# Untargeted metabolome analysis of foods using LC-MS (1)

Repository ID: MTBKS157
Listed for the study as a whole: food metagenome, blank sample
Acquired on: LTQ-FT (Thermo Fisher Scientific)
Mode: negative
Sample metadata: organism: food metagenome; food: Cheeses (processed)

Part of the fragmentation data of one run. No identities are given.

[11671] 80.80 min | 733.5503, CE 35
DOMINANT (> 50 %) | 673.6185

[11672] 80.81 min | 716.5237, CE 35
DOMINANT (> 50 %) | 281.2894
INTERMEDIATE (10–50 %) | 253.2281 255.2648 282.2806 452.3988
MINOR (≤ 10 %) | 283.2798 478.3228 480.4467

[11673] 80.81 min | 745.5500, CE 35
DOMINANT (> 50 %) | 685.6503
MINOR (≤ 10 %) | 281.3471 283.3041

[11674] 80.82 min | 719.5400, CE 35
DOMINANT (> 50 %) | 659.6600
MINOR (≤ 10 %) | 281.3458 283.3057

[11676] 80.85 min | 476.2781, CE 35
DOMINANT (> 50 %) | 279.2699

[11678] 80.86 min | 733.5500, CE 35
DOMINANT (> 50 %) | 673.6124
MINOR (≤ 10 %) | 645.4902

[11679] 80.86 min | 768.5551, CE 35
DOMINANT (> 50 %) | 305.2932
INTERMEDIATE (10–50 %) | 283.2831 306.3711 480.3425
MINOR (≤ 10 %) | 284.3412 481.3145

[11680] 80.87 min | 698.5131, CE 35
DOMINANT (> 50 %) | 279.3364
INTERMEDIATE (10–50 %) | 436.4178
MINOR (≤ 10 %) | 418.3499

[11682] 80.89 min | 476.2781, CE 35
DOMINANT (> 50 %) | 279.2563

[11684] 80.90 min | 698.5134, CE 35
DOMINANT (> 50 %) | 279.2635
INTERMEDIATE (10–50 %) | 436.4084
MINOR (≤ 10 %) | 417.3477

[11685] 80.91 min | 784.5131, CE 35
DOMINANT (> 50 %) | 697.4699
INTERMEDIATE (10–50 %) | 417.2153 698.5389
MINOR (≤ 10 %) | 415.2994 418.4110 419.3658 435.3742 454.1890

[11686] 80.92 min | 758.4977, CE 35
DOMINANT (> 50 %) | 671.5191
INTERMEDIATE (10–50 %) | 391.2902
MINOR (≤ 10 %) | 255.2265 409.3647 415.3268

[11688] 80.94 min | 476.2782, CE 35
DOMINANT (> 50 %) | 279.2568

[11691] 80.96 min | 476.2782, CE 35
DOMINANT (> 50 %) | 279.2781
INTERMEDIATE (10–50 %) | 280.2758

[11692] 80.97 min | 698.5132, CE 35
DOMINANT (> 50 %) | 279.2456
INTERMEDIATE (10–50 %) | 436.4178
MINOR (≤ 10 %) | 281.3203 418.3328

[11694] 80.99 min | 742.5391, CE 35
DOMINANT (> 50 %) | 281.2946
INTERMEDIATE (10–50 %) | 279.2472
MINOR (≤ 10 %) | 478.4108

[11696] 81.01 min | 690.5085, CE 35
DOMINANT (> 50 %) | 255.3065
INTERMEDIATE (10–50 %) | 227.2735 452.2641
MINOR (≤ 10 %) | 480.4684

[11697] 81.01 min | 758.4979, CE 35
DOMINANT (> 50 %) | 671.3829
INTERMEDIATE (10–50 %) | 391.2694
MINOR (≤ 10 %) | 281.2482 415.2891 417.2975

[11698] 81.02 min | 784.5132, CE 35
DOMINANT (> 50 %) | 697.4295
INTERMEDIATE (10–50 %) | 417.1591 698.4599
MINOR (≤ 10 %) | 415.3090 418.3418 419.4030 435.3177

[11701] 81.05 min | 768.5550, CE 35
DOMINANT (> 50 %) | 305.2734
INTERMEDIATE (10–50 %) | 480.4417
MINOR (≤ 10 %) | 331.3762 502.4410

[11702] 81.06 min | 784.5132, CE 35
DOMINANT (> 50 %) | 697.3893
INTERMEDIATE (10–50 %) | 417.3129
MINOR (≤ 10 %) | 279.3269 281.2708 415.2655 419.3289 454.3517 716.6005

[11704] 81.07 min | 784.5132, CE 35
DOMINANT (> 50 %) | 697.4580 698.5141
INTERMEDIATE (10–50 %) | 417.3379
MINOR (≤ 10 %) | 281.2956 415.2663 416.6580 418.2316 419.3736 435.3644 454.1598

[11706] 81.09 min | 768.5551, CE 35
DOMINANT (> 50 %) | 305.2778
INTERMEDIATE (10–50 %) | 480.3558

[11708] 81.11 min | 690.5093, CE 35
DOMINANT (> 50 %) | 255.2595
INTERMEDIATE (10–50 %) | 227.1792 452.3819
MINOR (≤ 10 %) | 480.4230

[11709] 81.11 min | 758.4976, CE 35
DOMINANT (> 50 %) | 671.4066
INTERMEDIATE (10–50 %) | 391.2579
MINOR (≤ 10 %) | 255.3036 409.3799 415.1615

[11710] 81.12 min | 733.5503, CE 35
DOMINANT (> 50 %) | 673.6079 674.6328

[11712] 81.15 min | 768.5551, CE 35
DOMINANT (> 50 %) | 305.2796
INTERMEDIATE (10–50 %) | 283.3211 480.2950

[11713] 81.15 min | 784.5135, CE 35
DOMINANT (> 50 %) | 697.4391
INTERMEDIATE (10–50 %) | 417.3148
MINOR (≤ 10 %) | 281.3460 415.2984 454.2988 696.6788 716.4173

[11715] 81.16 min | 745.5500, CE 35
DOMINANT (> 50 %) | 685.6185
MINOR (≤ 10 %) | 283.3504

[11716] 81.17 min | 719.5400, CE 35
DOMINANT (> 50 %) | 659.5552
MINOR (≤ 10 %) | 254.2809 255.2881 281.3099 282.3377 283.3488

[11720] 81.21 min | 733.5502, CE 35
DOMINANT (> 50 %) | 673.5967
MINOR (≤ 10 %) | 645.5682

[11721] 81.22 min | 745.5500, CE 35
DOMINANT (> 50 %) | 685.6634
MINOR (≤ 10 %) | 281.1564 282.2797

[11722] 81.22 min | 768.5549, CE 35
DOMINANT (> 50 %) | 305.2944
INTERMEDIATE (10–50 %) | 283.2992 306.3521 480.3454
MINOR (≤ 10 %) | 284.3375 481.2823

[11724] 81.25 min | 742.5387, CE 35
DOMINANT (> 50 %) | 281.3016
INTERMEDIATE (10–50 %) | 282.3033 478.3888
MINOR (≤ 10 %) | 279.3458 283.3136 479.4089

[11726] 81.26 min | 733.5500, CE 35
DOMINANT (> 50 %) | 673.5635

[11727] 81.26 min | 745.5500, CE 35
DOMINANT (> 50 %) | 685.5723
MINOR (≤ 10 %) | 283.3311

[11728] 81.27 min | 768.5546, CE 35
DOMINANT (> 50 %) | 305.2603
INTERMEDIATE (10–50 %) | 283.3146 480.3931
MINOR (≤ 10 %) | 284.3545 481.4333

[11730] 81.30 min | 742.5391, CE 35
DOMINANT (> 50 %) | 281.2697
INTERMEDIATE (10–50 %) | 282.3180
MINOR (≤ 10 %) | 279.1898 283.2864 478.4157

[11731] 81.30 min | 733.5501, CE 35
DOMINANT (> 50 %) | 673.5608
MINOR (≤ 10 %) | 645.3884

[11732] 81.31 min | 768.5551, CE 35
DOMINANT (> 50 %) | 305.3229
INTERMEDIATE (10–50 %) | 284.3178 306.3738 480.3964
MINOR (≤ 10 %) | 462.3848 481.3832

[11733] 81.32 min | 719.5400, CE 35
DOMINANT (> 50 %) | 659.5445
MINOR (≤ 10 %) | 255.2347 281.3432 282.3201 283.2655

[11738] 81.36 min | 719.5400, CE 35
DOMINANT (> 50 %) | 659.6201
MINOR (≤ 10 %) | 255.3139 283.3429

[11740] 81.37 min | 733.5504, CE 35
DOMINANT (> 50 %) | 673.6028 674.6756

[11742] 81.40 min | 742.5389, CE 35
DOMINANT (> 50 %) | 281.3038
INTERMEDIATE (10–50 %) | 478.4437

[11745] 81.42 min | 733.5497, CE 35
DOMINANT (> 50 %) | 673.6183 674.5793

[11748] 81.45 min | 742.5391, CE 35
DOMINANT (> 50 %) | 281.3108
MINOR (≤ 10 %) | 279.2462 283.3488 478.4376

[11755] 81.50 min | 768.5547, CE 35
DOMINANT (> 50 %) | 305.2965
INTERMEDIATE (10–50 %) | 283.3019 480.4756

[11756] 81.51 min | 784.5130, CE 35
DOMINANT (> 50 %) | 697.3958
INTERMEDIATE (10–50 %) | 417.2987
MINOR (≤ 10 %) | 415.2941 435.4135 454.1011

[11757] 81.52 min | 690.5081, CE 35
DOMINANT (> 50 %) | 255.2497
INTERMEDIATE (10–50 %) | 452.4774
MINOR (≤ 10 %) | 480.3220

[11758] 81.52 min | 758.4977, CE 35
DOMINANT (> 50 %) | 671.4950
INTERMEDIATE (10–50 %) | 391.3168
MINOR (≤ 10 %) | 279.3285 409.3891 415.2686

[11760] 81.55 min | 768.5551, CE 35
DOMINANT (> 50 %) | 305.2932
INTERMEDIATE (10–50 %) | 283.2926 480.4014

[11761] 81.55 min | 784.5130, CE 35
DOMINANT (> 50 %) | 697.5430
INTERMEDIATE (10–50 %) | 417.3053 696.8946
MINOR (≤ 10 %) | 281.3524 415.3265 419.3781 454.3380

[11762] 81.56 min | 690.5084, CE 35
DOMINANT (> 50 %) | 255.2136
INTERMEDIATE (10–50 %) | 227.2700 283.3373 452.4463
MINOR (≤ 10 %) | 480.3786

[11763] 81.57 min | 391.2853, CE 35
DOMINANT (> 50 %) | 345.3535
INTERMEDIATE (10–50 %) | 327.3446 329.4026 347.4077 355.3238
MINOR (≤ 10 %) | 343.4239

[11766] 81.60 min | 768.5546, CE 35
DOMINANT (> 50 %) | 305.2855
INTERMEDIATE (10–50 %) | 283.3061 480.2262

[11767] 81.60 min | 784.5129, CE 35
DOMINANT (> 50 %) | 697.3940
INTERMEDIATE (10–50 %) | 417.2897
MINOR (≤ 10 %) | 279.2780 415.3240 454.1736

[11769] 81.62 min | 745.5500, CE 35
DOMINANT (> 50 %) | 685.5961
MINOR (≤ 10 %) | 282.2963

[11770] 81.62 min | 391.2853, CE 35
DOMINANT (> 50 %) | 345.4281 347.3242
INTERMEDIATE (10–50 %) | 327.4012 329.3365 355.3245
MINOR (≤ 10 %) | 343.3466

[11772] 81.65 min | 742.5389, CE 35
DOMINANT (> 50 %) | 281.2587
INTERMEDIATE (10–50 %) | 279.3341 478.3282
MINOR (≤ 10 %) | 479.3351

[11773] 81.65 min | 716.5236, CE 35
DOMINANT (> 50 %) | 281.2845
INTERMEDIATE (10–50 %) | 253.2595 282.2782 452.3248
MINOR (≤ 10 %) | 478.3999 480.4581

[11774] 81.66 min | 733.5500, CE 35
DOMINANT (> 50 %) | 673.5815

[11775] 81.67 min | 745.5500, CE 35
DOMINANT (> 50 %) | 685.5930
MINOR (≤ 10 %) | 281.2672 282.2707

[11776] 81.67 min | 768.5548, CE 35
DOMINANT (> 50 %) | 305.3009
INTERMEDIATE (10–50 %) | 283.3004 306.3121 480.4996
MINOR (≤ 10 %) | 481.4092

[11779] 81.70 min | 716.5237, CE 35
DOMINANT (> 50 %) | 281.3015
INTERMEDIATE (10–50 %) | 253.3072 255.2479 282.3080 452.3129
MINOR (≤ 10 %) | 283.3368

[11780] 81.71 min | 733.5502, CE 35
DOMINANT (> 50 %) | 673.5979

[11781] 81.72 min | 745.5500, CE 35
DOMINANT (> 50 %) | 685.6806
MINOR (≤ 10 %) | 281.2732

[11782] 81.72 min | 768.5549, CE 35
DOMINANT (> 50 %) | 305.2637
INTERMEDIATE (10–50 %) | 306.3828 480.4164
MINOR (≤ 10 %) | 284.2839 481.4157

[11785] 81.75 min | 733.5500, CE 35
DOMINANT (> 50 %) | 673.6141

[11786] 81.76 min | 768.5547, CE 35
DOMINANT (> 50 %) | 305.3046
INTERMEDIATE (10–50 %) | 283.3373 480.3406
MINOR (≤ 10 %) | 284.3571 481.4013

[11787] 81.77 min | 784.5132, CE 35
DOMINANT (> 50 %) | 697.4516 698.4808
INTERMEDIATE (10–50 %) | 417.2259
MINOR (≤ 10 %) | 279.1950 415.3857 418.3351 419.4096 435.3013

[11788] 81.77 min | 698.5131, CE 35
DOMINANT (> 50 %) | 279.2825
MINOR (≤ 10 %) | 281.3209 418.4099 435.8597

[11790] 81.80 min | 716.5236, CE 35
DOMINANT (> 50 %) | 281.2902
INTERMEDIATE (10–50 %) | 253.2052 255.3128 452.4199
MINOR (≤ 10 %) | 478.3214 480.4014

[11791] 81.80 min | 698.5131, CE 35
DOMINANT (> 50 %) | 279.2657
INTERMEDIATE (10–50 %) | 436.4511

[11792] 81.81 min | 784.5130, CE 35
DOMINANT (> 50 %) | 697.4581 698.5256
INTERMEDIATE (10–50 %) | 417.2501
MINOR (≤ 10 %) | 279.3079 281.3123 415.2739 418.3210 419.2812 435.3221
